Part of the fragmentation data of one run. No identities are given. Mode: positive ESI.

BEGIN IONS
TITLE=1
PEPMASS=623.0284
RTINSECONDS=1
331.953 51
351.962 52
393.971 132
413.977 67
415.970 98
455.987 140
475.994 140
477.989 282
540.006 697
541.007 75
558.017 269
559.022 35
623.031 999
END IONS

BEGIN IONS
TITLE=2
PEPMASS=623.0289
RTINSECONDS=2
331.956 57
351.962 48
393.970 109
413.979 93
415.972 84
455.988 121
457.982 44
475.994 134
477.989 275
478.986 37
540.007 753
541.011 89
558.017 180
623.032 999
END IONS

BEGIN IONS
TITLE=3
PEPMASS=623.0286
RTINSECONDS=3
269.938 37
289.945 32
331.954 71
351.961 41
393.970 144
413.976 83
415.973 90
455.989 112
457.985 43
475.995 139
477.991 287
540.007 689
541.009 113
558.019 232
623.031 999
END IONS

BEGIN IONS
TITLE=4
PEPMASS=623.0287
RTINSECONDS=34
289.944 35
331.954 57
351.961 56
353.958 33
393.971 132
413.976 104
415.975 94
455.989 128
457.983 37
475.995 140
477.990 274
478.995 37
540.007 752
541.007 72
558.017 203
623.031 999
END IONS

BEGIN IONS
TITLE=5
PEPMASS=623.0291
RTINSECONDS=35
269.938 38
289.946 36
331.955 72
351.960 48
393.971 109
413.979 66
415.972 86
455.988 115
457.984 41
475.992 147
477.990 258
540.007 756
541.007 102
558.017 265
623.031 999
END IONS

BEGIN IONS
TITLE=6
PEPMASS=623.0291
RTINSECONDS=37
289.942 49
331.956 63
351.963 54
393.972 129
413.977 57
415.974 105
455.989 130
457.985 38
475.994 161
477.991 258
540.007 699
541.009 97
558.016 231
559.022 35
623.032 999
END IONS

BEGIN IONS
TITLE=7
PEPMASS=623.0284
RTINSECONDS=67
289.943 34
331.953 47
351.959 44
393.971 136
413.977 80
415.974 82
455.986 122
457.985 56
475.994 137
477.990 211
540.007 708
541.009 109
558.016 241
559.015 35
623.031 999
END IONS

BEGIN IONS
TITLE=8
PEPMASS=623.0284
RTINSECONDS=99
331.955 72
351.964 61
353.956 42
393.972 143
413.979 94
415.974 93
455.989 117
457.987 45
475.992 156
477.989 254
540.006 855
541.009 80
558.016 255
623.033 999
END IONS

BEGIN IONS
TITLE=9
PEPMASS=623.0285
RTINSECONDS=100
289.945 46
331.955 48
351.963 37
393.971 118
413.975 89
415.972 87
455.986 121
457.984 57
475.994 110
477.988 242
540.007 666
541.008 86
558.016 194
623.033 999
END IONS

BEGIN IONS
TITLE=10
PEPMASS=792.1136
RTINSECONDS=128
90.980 39
158.962 31
169.082 25
171.062 106
171.100 999
172.104 70
177.007 32
209.085 25
226.954 21
450.887 25
518.849 21
602.019 33
622.029 130
644.016 153
645.018 51
654.723 24
697.954 30
705.980 60
706.984 35
722.718 24
729.937 47
END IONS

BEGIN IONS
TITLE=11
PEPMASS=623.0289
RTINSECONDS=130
289.945 39
331.954 62
351.962 66
393.969 110
413.978 106
415.973 75
455.990 118
457.986 37
475.996 153
477.989 295
540.006 693
541.011 101
558.016 224
623.032 999
END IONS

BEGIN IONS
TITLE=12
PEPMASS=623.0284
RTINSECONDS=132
331.955 68
351.963 59
393.972 110
413.977 65
415.972 78
455.989 114
457.983 54
475.995 139
477.989 306
540.006 717
541.011 70
558.018 224
623.031 999
END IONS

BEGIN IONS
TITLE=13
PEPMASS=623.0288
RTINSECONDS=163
289.946 36
331.954 63
351.958 42
393.970 101
413.981 53
415.972 58
455.991 73
457.985 51
475.996 116
477.991 227
540.005 646
541.010 64
558.015 179
623.032 999
END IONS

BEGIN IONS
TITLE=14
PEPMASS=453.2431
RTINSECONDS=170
86.095 132
120.081 999
173.099 84
175.119 136
185.129 106
233.166 620
234.170 204
243.149 163
257.162 64
261.160 518
262.167 50
274.189 47
314.180 50
315.183 47
332.197 87
354.179 52
371.209 49
388.229 54
428.223 103
443.232 95
445.252 442
446.259 98
END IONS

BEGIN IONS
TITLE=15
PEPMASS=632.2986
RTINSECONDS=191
120.081 115
159.076 222
187.076 282
244.096 108
261.160 131
320.133 126
359.122 215
388.232 120
433.215 108
445.256 280
446.255 160
449.172 113
478.196 236
488.182 223
505.253 100
506.189 191
574.294 512
575.286 164
591.278 195
601.256 143
619.266 306
632.297 999
END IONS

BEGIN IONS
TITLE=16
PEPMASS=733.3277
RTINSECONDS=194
187.071 97
203.068 56
242.078 100
260.087 98
361.137 73
371.120 50
389.130 223
445.254 334
446.151 80
543.165 64
561.177 114
574.294 251
575.297 92
632.301 127
632.799 62
644.015 98
645.331 480
646.335 152
708.248 132
724.324 133
724.821 101
733.331 999
END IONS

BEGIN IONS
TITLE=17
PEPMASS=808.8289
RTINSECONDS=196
175.116 58
354.072 49
388.232 62
445.254 121
499.184 34
512.130 44
539.552 32
540.139 77
574.299 64
575.297 49
644.013 58
645.323 132
646.339 66
647.352 34
654.391 31
712.188 47
758.426 41
759.844 158
760.346 187
760.850 86
804.776 32
808.831 999
END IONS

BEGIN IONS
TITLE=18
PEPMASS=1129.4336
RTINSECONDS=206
602.209 56
659.229 48
789.277 161
806.298 161
807.306 61
936.336 89
937.351 47
953.359 145
954.360 98
1030.286 47
1040.353 64
1042.436 64
1129.442 999
END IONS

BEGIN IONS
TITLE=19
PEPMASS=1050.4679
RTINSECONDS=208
120.083 26
418.197 76
449.163 29
489.231 180
544.237 62
562.255 57
602.313 51
615.278 75
633.296 113
634.285 34
744.334 39
745.317 51
762.333 130
763.335 65
764.346 32
819.351 72
820.354 30
876.373 62
933.407 25
1032.451 56
1033.462 39
1050.475 999
END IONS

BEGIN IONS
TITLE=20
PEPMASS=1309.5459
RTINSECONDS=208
821.358 28
892.374 55
1021.399 43
1023.412 33
1193.480 25
1291.534 24
1309.553 999
END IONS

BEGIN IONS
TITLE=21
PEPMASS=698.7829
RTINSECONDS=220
120.082 511
177.088 999
178.088 95
207.114 72
235.106 72
240.136 135
324.155 378
325.165 139
328.114 50
382.170 142
439.197 77
480.173 51
497.200 227
528.251 104
566.216 75
602.234 49
611.235 139
622.034 49
644.013 81
654.257 75
657.290 54
698.785 63
END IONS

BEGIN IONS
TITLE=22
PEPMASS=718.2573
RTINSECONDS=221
177.087 40
324.152 16
469.665 38
470.171 25
585.204 16
629.713 15
644.021 17
664.227 17
673.026 16
673.731 19
682.246 29
689.685 14
702.178 16
709.252 40
709.754 22
710.253 32
710.757 13
718.260 999
END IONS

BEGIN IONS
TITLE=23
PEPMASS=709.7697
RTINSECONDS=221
120.081 538
121.085 108
177.088 999
214.119 79
235.107 141
268.132 112
324.154 512
325.161 87
346.141 84
382.172 134
497.197 86
550.232 93
551.216 76
621.729 89
622.241 88
656.251 83
665.260 117
665.757 189
679.274 88
692.758 87
700.791 132
701.266 96
END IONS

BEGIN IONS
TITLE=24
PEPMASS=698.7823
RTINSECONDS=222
120.081 518
121.085 41
159.076 60
177.088 999
178.091 67
207.113 35
235.110 152
240.136 72
268.128 40
324.156 333
325.158 49
354.181 36
382.174 99
497.200 119
498.195 31
610.745 69
611.244 130
612.244 31
645.753 35
654.261 56
654.759 45
657.287 41
END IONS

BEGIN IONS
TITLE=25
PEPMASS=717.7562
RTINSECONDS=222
120.082 14
177.087 18
469.667 23
470.663 11
497.200 7
527.176 10
584.201 8
585.192 8
615.718 9
616.223 9
629.716 10
673.231 11
673.740 9
674.236 7
682.241 31
682.744 33
683.243 21
708.760 21
709.250 22
709.748 21
710.241 10
717.759 999
END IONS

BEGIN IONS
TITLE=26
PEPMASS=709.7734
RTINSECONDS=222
120.081 846
121.084 102
177.087 999
199.067 55
235.109 119
240.135 133
268.130 55
324.155 317
325.165 73
346.138 126
382.176 95
497.200 73
534.207 76
548.202 58
550.229 93
621.737 75
656.750 81
665.252 121
700.767 80
701.269 110
701.770 71
709.772 229
END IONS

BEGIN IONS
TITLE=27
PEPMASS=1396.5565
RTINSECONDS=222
657.288 264
658.287 67
740.279 102
869.332 347
870.325 128
871.326 57
926.343 199
927.339 66
1073.413 915
1074.416 434
1075.424 130
1076.415 71
1220.482 666
1221.484 430
1222.494 212
1223.495 74
1307.521 192
1308.521 170
1309.523 86
1378.547 78
1379.563 152
1396.561 999
END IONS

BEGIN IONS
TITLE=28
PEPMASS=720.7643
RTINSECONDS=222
120.081 20
469.668 31
527.178 30
682.240 52
682.744 34
708.756 23
709.247 41
709.744 43
717.758 999
718.259 974
718.761 428
719.261 153
720.766 359
END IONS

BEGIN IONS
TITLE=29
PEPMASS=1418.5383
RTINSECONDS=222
1073.414 29
1418.543 999
END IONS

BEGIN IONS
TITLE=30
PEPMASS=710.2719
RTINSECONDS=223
120.081 511
121.083 264
177.088 999
178.093 59
207.113 74
235.109 168
240.135 69
268.129 75
307.153 84
324.157 182
346.137 94
347.136 65
497.203 62
548.199 63
550.227 136
576.203 67
599.212 55
657.246 94
680.272 61
700.771 62
701.768 124
710.272 130
END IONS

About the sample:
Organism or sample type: Homo sapiens
Instrument: maXis
Study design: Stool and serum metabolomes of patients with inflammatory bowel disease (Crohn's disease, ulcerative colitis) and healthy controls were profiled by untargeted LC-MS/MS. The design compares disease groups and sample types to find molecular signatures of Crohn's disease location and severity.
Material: blood serum
Clinical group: inflammatory bowel disease
Study: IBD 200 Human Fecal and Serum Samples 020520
